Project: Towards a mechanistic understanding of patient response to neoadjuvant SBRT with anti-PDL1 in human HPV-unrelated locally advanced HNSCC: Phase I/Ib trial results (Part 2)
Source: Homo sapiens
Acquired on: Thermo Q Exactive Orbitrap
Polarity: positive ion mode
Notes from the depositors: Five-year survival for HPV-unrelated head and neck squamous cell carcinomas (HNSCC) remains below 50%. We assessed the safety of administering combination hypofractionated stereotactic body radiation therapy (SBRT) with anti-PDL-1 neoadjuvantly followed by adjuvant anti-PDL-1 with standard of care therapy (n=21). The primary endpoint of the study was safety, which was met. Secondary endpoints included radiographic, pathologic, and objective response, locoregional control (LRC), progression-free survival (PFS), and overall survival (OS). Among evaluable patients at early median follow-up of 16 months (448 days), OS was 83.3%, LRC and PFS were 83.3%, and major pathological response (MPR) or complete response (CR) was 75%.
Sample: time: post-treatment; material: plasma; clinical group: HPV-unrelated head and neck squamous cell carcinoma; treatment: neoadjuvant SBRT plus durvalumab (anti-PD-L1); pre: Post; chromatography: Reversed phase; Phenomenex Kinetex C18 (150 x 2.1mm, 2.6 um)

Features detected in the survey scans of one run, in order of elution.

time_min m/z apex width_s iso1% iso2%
1.96 144.934 6.3e4 6 - -
1.96 89.068 5.9e4 2 - -
1.96 466.329 5.4e4 3 - -
1.96 742.573 5.4e4 4 - -
1.96 133.033 4.2e4 2 - -
1.96 233.914 3.9e4 3 - -
1.96 186.987 3.4e4 2 - -
1.96 758.624 2.6e4 3 - -
1.97 214.180 1.2e5 2 - -
1.97 240.232 5.5e4 1 - -
1.97 118.028 2.1e4 2 - -
1.98 112.520 7.4e4 1 - -
1.98 446.238 3.8e4 2 - -
1.98 145.033 3.4e4 2 - -
1.98 82.998 2.6e4 2 - -
1.98 227.164 3.9e4 1 - -
1.99 372.310 1.3e5 1 - -
1.99 144.925 1.7e4 1 - -
1.99 304.299 2.9e5 2 22 -
1.99 397.324 2.1e4 2 - -
2.00 258.279 8.5e4 2 - -
2.00 398.326 7.4e4 2 - -
2.00 448.305 4.7e4 2 - -
2.00 399.329 3.9e4 1 - -
2.00 277.128 3.8e4 1 - -
2.00 331.248 2.7e4 2 - -
2.00 83.123 1.3e4 2 - -
2.01 744.589 2.3e4 3 - -
2.01 136.022 2.2e4 3 - -
2.01 502.326 2.0e4 2 - -
2.01 391.284 1.8e4 2 - -
2.01 809.652 1.6e4 5 - -
2.01 849.524 1.3e4 6 - -
2.01 182.985 1.3e4 2 - -
2.02 424.341 3.6e5 1 29 -
2.02 480.344 3.3e5 2 26 -
2.02 676.546 8.7e4 3 24 -
2.02 272.258 7.9e4 2 - -
2.02 256.299 5.6e4 2 - -
2.02 144.941 2.8e4 4 - -
2.02 837.618 2.3e4 2 - -
2.02 559.264 2.0e4 2 - -
2.02 284.331 2.0e4 4 - -
2.02 836.615 1.7e4 6 - -
2.02 834.597 1.5e4 3 - -
2.02 743.576 1.5e4 6 - -
2.02 144.923 1.5e4 4 - -
2.02 235.912 1.1e4 4 - -
2.03 228.195 3.6e5 2 16 -
2.03 250.177 3.9e4 2 - -
2.03 526.264 2.4e5 2 28 -
2.03 463.231 1.4e5 2 - -
2.03 548.370 4.7e4 3 30 -
2.03 369.074 2.2e4 1 - -
2.03 233.110 2.2e4 1 - -
2.03 211.169 1.8e4 2 - -
2.03 833.586 1.2e4 4 - -
2.03 805.556 1.0e4 2 - -
2.05 400.341 1.9e5 1 25 -
2.05 432.310 1.3e5 1 24 -
2.05 467.347 5.8e4 1 26 -
2.05 414.299 5.4e4 1 - -
2.05 472.303 3.9e4 3 28 -
2.05 378.240 2.1e4 2 - -
2.05 129.958 2.0e4 4 - -
2.05 145.021 1.3e4 4 - -
2.05 279.093 1.2e5 1 - -
2.05 332.331 1.0e5 2 23 -
2.05 283.237 3.3e4 3 - -
2.05 305.159 2.7e4 1 - -
2.05 745.593 9.1e3 2 - -
2.05 769.558 9.0e3 4 - -
2.05 742.538 8.7e3 6 - -
2.05 804.551 8.0e3 1 - -
2.05 815.693 7.9e3 3 - -
2.06 327.141 2.2e4 2 - -
2.06 511.358 2.0e4 2 - -
2.06 450.320 2.4e5 3 35 -
2.06 426.357 2.4e5 2 27 -
2.06 751.545 1.2e4 6 - -
2.07 597.364 6.1e4 2 - -
2.07 616.176 1.9e4 10 - -
2.07 595.348 1.3e4 2 - -
2.08 111.020 9.6e4 4 12 -
2.09 326.378 1.4e4 3 - -
2.09 617.179 8.7e3 5 - -
2.10 158.154 1.2e5 2 - -
2.10 209.153 4.7e4 2 - -
2.10 371.326 3.1e4 2 - -
2.11 432.237 2.9e5 1 21 -
2.11 415.211 2.7e5 2 29 -
2.11 437.193 1.3e5 2 22 -
2.11 541.249 3.0e4 1 - -
2.11 119.085 2.3e4 2 - -
2.11 281.138 1.2e4 4 - -
2.12 453.167 6.9e4 1 - -
2.12 460.268 5.5e4 2 - -
2.13 225.196 2.4e4 2 - -
2.13 823.509 1.0e4 4 - -
2.13 850.521 9.1e3 8 - -
